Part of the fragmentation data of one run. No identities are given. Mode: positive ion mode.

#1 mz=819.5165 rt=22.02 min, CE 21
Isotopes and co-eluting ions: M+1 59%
MZ	intensity
782.5472	1.00
583.7926	0.86
482.9807	0.87
446.6572	0.78
395.0044	0.83
379.9793	1.00
359.2710	0.78
354.3220	0.81
351.9602	0.80
194.0707	0.91
137.8921	0.74

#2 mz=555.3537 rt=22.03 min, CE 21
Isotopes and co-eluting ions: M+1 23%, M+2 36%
MZ	intensity
555.3536	1.00
547.3444	0.08
546.8395	0.14
459.2004	0.05
408.0114	0.04
221.1385	0.09
177.1123	0.15
133.0860	0.39
124.0806	0.07

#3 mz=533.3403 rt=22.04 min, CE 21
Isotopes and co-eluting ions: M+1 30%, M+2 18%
MZ	intensity
533.3403	1.00
525.3305	0.05
524.8287	0.17
397.9611	0.04
298.2311	0.04
268.3215	0.03
221.1389	0.10
199.1255	0.07
177.1124	0.15
133.0859	0.31
128.9292	0.03

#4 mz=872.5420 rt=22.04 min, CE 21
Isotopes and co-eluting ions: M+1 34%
MZ	intensity
872.5419	1.00
210.2050	0.07
209.2013	0.28
177.1128	0.09
133.9378	0.07
133.0859	0.26
127.9828	0.07
109.8903	0.06

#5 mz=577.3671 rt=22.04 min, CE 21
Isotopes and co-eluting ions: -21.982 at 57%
MZ	intensity
577.3661	1.00
569.8455	0.04
568.8517	0.11
495.8870	0.04
422.2968	0.04
327.0068	0.05
221.1387	0.08
199.1261	0.12
189.1459	0.03
177.1119	0.10
157.1018	0.04
133.0861	0.27

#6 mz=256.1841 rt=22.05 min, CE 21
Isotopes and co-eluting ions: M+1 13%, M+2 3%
MZ	intensity
256.1840	1.00
194.0093	0.05
125.1071	0.01
120.0030	0.01

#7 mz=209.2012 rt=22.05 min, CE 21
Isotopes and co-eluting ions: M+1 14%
MZ	intensity
209.2011	1.00
149.0233	0.02
127.1230	0.01

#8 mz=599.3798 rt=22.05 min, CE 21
MZ	intensity
599.3788	1.00
590.8639	0.14
455.1290	0.07
221.1385	0.07
199.1250	0.12
177.1122	0.15
155.0990	0.07
133.0859	0.30

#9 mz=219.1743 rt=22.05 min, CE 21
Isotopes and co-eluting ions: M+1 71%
MZ	intensity
219.1742	1.00
205.0846	0.03
175.0806	0.03
167.8321	0.03
82.9450	0.03
54.9473	0.03

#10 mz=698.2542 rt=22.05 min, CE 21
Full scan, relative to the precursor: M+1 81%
MZ	intensity
698.2554	1.00
512.1893	0.15
489.7034	0.17
456.8191	0.15
369.1211	0.19
295.1028	0.38
239.0958	0.21
221.0841	0.40
160.1934	0.15
149.0449	0.23
121.9350	0.18
110.0594	0.14
105.0695	0.15
89.0595	0.17

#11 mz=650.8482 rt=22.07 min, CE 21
MZ	intensity
631.4080	0.63
422.4051	0.59
242.9252	0.86
158.9637	0.63
143.8805	0.59
133.0858	0.86
101.9996	0.56
100.0844	0.61
89.0597	1.00
87.0440	0.65

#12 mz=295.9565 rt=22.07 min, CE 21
MZ	intensity
295.9579	0.09
207.1856	1.00
125.1073	0.49
90.9766	0.21

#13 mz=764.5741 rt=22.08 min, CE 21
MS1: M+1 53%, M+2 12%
MZ	intensity
764.5741	0.39
102.1277	1.00

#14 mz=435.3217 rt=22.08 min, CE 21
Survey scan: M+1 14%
MZ	intensity
435.3244	1.00
202.0897	0.92
121.8448	0.51
89.0597	0.93
86.0183	0.70
80.8811	0.56
77.0541	0.55
50.0683	0.56

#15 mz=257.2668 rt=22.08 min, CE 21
MZ	intensity
257.2668	1.00
196.0047	0.02
195.0130	0.07
189.0287	0.02
167.1670	0.02
61.0530	0.02

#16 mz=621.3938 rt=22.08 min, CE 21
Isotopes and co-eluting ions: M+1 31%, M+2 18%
MZ	intensity
621.3928	1.00
613.3824	0.09
612.8784	0.09
418.0079	0.05
391.8817	0.05
205.2078	0.04
199.1262	0.08
177.1121	0.14
155.0992	0.05
133.0861	0.22

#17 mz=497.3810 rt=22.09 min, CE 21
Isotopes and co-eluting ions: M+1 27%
MZ	intensity
497.3808	1.00
487.7491	0.07
403.8594	0.08
236.9468	0.07
233.2209	0.07
223.0541	0.07
179.8385	0.07
174.8269	0.08
133.0863	0.07
56.0669	0.06

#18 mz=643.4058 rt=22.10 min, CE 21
MZ	intensity
643.4053	1.00
635.3970	0.05
634.8898	0.06
538.3729	0.04
456.0937	0.04
433.3288	0.04
214.7988	0.04
177.1120	0.11
143.9221	0.04
136.9644	0.04

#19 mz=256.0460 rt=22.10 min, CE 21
MZ	intensity
256.0461	1.00
194.0094	0.66
174.1061	0.06
125.1073	0.08
120.0031	0.19

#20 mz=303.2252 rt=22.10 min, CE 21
MZ	intensity
124.9907	0.39
102.1275	1.00
74.9031	0.33
54.0245	0.37

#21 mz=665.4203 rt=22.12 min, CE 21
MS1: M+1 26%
MZ	intensity
665.4155	1.00
656.9039	0.07
609.4009	0.12
476.7247	0.07
343.1779	0.08
221.1378	0.08
177.1121	0.18
170.8098	0.06

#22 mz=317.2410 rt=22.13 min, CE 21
MZ	intensity
288.0229	0.47
268.1335	0.51
202.0898	0.82
180.0069	0.50
148.8119	0.45
102.1278	1.00
82.8676	0.48

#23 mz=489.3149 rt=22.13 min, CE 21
MZ	intensity
489.3148	1.00
481.3042	0.16
480.7991	0.28
433.2522	0.16
398.2372	0.09
377.1887	0.20
221.1376	0.15
199.1254	0.11
181.2236	0.10
177.1121	0.21
133.0860	0.26

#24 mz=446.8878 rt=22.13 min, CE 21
MZ	intensity
350.4153	0.34
174.9374	0.51
149.0234	1.00
98.1307	0.34
59.8938	0.33
58.0355	0.29

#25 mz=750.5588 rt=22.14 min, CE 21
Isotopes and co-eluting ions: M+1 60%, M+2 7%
MZ	intensity
750.5595	0.58
473.8540	0.05
240.9181	0.03
210.9602	0.03
203.0861	0.18
103.9411	0.03
88.1121	1.00

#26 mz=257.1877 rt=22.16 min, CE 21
MZ	intensity
257.1875	1.00
254.7521	0.01
196.0054	0.02
195.0128	0.04
61.9670	0.01
53.9274	0.02

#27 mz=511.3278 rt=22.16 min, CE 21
MZ	intensity
511.3261	1.00
502.8143	0.26
495.8555	0.12
477.3277	0.13
372.8006	0.13
279.9285	0.12
252.2390	0.13
221.1383	0.26
199.1259	0.14
193.1794	0.11
177.1123	0.20
158.9640	0.13
133.0862	0.43

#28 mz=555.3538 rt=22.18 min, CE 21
MZ	intensity
555.3541	1.00
547.3409	0.07
546.8408	0.16
486.7281	0.08
449.2422	0.07
385.1601	0.07
282.7145	0.08
133.0860	0.20

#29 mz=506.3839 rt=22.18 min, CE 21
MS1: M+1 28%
MZ	intensity
450.6864	0.87
261.9352	1.00
258.1295	0.91
255.2442	0.86
92.0685	0.86
89.0602	0.85

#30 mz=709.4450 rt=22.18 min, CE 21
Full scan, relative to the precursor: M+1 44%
MZ	intensity
709.4451	1.00
541.4705	0.07
522.0506	0.07
461.0333	0.07
460.9621	0.07
417.7758	0.08
177.1125	0.14
151.1629	0.07

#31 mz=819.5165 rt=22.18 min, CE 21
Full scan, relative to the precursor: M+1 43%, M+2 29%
MZ	intensity
819.5071	1.00
681.7693	0.41
456.1861	0.34
434.4849	0.39
197.7798	0.34
125.9772	0.36

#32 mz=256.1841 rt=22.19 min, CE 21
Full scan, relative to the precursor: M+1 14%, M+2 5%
MZ	intensity
256.1841	1.00
194.0092	0.06
125.1075	0.01
120.0033	0.02

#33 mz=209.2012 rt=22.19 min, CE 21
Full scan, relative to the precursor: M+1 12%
MZ	intensity
209.2012	1.00
149.0234	0.02

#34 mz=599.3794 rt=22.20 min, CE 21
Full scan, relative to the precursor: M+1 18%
MZ	intensity
599.3794	1.00
590.8637	0.13
479.5679	0.05
287.3495	0.07
221.1384	0.10
203.0851	0.08
202.0777	0.47
177.1121	0.23
149.8962	0.06
133.0859	0.41

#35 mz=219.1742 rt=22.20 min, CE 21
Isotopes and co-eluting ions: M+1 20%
MZ	intensity
219.2107	0.04
219.1741	1.00
219.1375	0.12
219.0997	0.03

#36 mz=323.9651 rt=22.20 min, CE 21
MZ	intensity
323.9648	0.18
207.1855	0.13
187.9905	0.16
120.0032	1.00
100.0877	0.12
95.0496	0.11
54.9148	0.10

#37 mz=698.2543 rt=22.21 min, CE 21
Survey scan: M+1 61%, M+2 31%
MZ	intensity
698.2554	1.00
660.6691	0.17
369.1221	0.32
295.1024	0.24
225.0426	0.28
221.0848	0.31
214.1748	0.15
203.0853	0.25
187.8384	0.16
149.1239	0.16
149.0449	0.36

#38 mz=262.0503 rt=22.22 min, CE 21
MZ	intensity
262.0496	1.00
220.0041	0.96
198.9909	0.89
164.9218	0.83
136.0165	0.94

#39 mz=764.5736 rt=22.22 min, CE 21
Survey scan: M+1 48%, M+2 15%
MZ	intensity
764.5719	0.34
711.5167	0.04
480.9380	0.05
102.1276	1.00
93.8636	0.04

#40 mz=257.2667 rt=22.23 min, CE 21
MZ	intensity
257.2668	1.00
196.9944	0.02
196.0049	0.02
195.0130	0.07
112.9897	0.02
100.9029	0.02
89.0939	0.02
80.9209	0.02

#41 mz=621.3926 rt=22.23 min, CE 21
MZ	intensity
621.3937	1.00
272.1432	0.06
215.0032	0.06
211.0089	0.05
177.1128	0.07
133.0860	0.26
132.9359	0.06

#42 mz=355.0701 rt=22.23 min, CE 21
MZ	intensity
355.0696	1.00
285.0095	0.14
256.7900	0.08
203.0835	0.11
202.0778	0.71
104.9338	0.08
73.0468	0.24
69.9188	0.08

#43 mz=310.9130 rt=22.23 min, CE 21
MZ	intensity
279.0002	0.07
208.1889	0.22
207.1855	1.00
125.1072	0.63
102.9176	0.07
90.9767	0.09
70.0815	0.07
67.0311	0.07

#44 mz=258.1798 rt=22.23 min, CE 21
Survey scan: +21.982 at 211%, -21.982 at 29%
MZ	intensity
258.1783	1.00
226.2149	0.08
212.9747	0.08
196.0052	0.17
105.1132	0.07
85.8654	0.07

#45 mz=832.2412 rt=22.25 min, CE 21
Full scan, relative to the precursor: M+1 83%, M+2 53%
MZ	intensity
832.2411	1.00
755.3899	0.07
695.3985	0.07
618.5669	0.07
415.0354	0.09
355.0694	0.48
299.0619	0.21
281.0514	0.13
221.0842	0.13
149.0453	0.07
137.1698	0.06
87.0859	0.06

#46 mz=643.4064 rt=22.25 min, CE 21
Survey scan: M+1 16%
MZ	intensity
643.4062	1.00
611.6531	0.08
507.9288	0.08
483.5030	0.08
339.2345	0.08
302.7291	0.07
252.7718	0.07
177.1127	0.16

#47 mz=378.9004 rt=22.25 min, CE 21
MZ	intensity
337.9757	1.00
335.1303	0.45
307.7271	0.55
117.9044	0.49
101.1123	0.52
63.0730	0.45

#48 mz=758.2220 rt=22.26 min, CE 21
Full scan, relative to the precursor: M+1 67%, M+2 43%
MZ	intensity
758.2209	1.00
503.1067	0.14
429.0881	0.18
415.0354	0.18
359.0296	0.13
355.0697	0.11
341.0183	0.11
299.0614	0.25
281.0509	0.18
239.0946	0.06
225.0431	0.04
221.0839	0.07
167.0555	0.04
149.0450	0.08

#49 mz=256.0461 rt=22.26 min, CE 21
MZ	intensity
256.0460	1.00
194.0093	0.74
125.1071	0.06
120.0032	0.15
88.0756	0.04

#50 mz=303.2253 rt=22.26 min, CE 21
MZ	intensity
293.1656	0.23
279.9826	0.29
135.8370	0.23
102.1279	1.00
89.9345	0.24
74.9187	0.24

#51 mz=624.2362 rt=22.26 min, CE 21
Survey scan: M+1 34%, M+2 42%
MZ	intensity
624.2375	1.00
437.3404	0.42
381.6952	0.46
369.1212	0.38
333.3244	0.41
332.3052	0.41
295.1031	0.49
292.1226	0.38
239.0954	0.51
221.0842	0.51
89.0593	0.46
86.9071	0.44

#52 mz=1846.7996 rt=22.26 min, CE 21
MZ	intensity
716.4227	0.95
418.5788	0.90
383.5760	1.00
189.8763	0.85

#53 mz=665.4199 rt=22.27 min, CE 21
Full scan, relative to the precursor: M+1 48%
MZ	intensity
665.4164	1.00
662.4594	0.09
199.1254	0.12
183.2216	0.07
182.0266	0.09
177.1127	0.14

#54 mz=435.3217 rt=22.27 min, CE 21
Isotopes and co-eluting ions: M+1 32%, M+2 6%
MZ	intensity
370.3668	0.12
350.0487	0.12
203.0850	1.00
174.8695	0.12
152.0969	0.12
89.0597	0.10
71.9412	0.11

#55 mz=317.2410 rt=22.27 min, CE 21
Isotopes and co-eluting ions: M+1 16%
MZ	intensity
312.6590	0.21
191.9125	0.21
141.1446	0.23
125.1340	0.20
120.0032	0.37
102.1277	1.00
73.0359	0.24

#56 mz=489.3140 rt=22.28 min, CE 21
MZ	intensity
489.3141	1.00
484.9230	0.31
392.7478	0.33
181.1594	0.27
165.9978	0.28
149.1553	0.35
133.0858	0.37
89.0597	0.47
76.9654	0.24

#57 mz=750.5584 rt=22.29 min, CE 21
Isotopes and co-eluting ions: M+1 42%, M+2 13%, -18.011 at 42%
MZ	intensity
750.5575	0.56
688.3329	0.12
595.4650	0.12
593.8193	0.12
204.8464	0.12
143.9691	0.11
88.9227	0.10
88.1120	1.00

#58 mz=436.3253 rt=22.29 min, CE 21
MZ	intensity
362.2361	0.44
318.1527	0.44
300.8954	0.96
171.1493	0.46
164.9202	1.00

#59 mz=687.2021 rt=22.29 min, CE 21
MZ	intensity
687.2018	1.00
460.3271	0.15
432.0839	0.17
404.7279	0.16
338.1277	0.19
204.7941	0.17
133.0857	0.22
131.0692	0.18
89.0598	0.28
74.0965	0.16

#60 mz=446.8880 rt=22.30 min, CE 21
MZ	intensity
392.4368	0.39
316.0353	0.36
239.2479	0.39
174.9381	0.63
160.1372	0.34
149.0237	1.00
136.9057	0.42

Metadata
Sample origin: Homo sapiens; human cytomegalovirus
Instrument: Thermo Orbitrap Exploris 240
Study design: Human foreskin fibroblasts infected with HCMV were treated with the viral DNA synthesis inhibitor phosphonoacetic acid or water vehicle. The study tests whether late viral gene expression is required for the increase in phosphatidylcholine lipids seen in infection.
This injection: treatment: HCMV infection with phosphonoacetic acid; time: 72 hours post infection; dose: 100 ug/mL; method: positive mode, reversed phase C18; strain: primary human foreskin fibroblasts (HFF); material: cultured primary fibroblast cells
Dataset: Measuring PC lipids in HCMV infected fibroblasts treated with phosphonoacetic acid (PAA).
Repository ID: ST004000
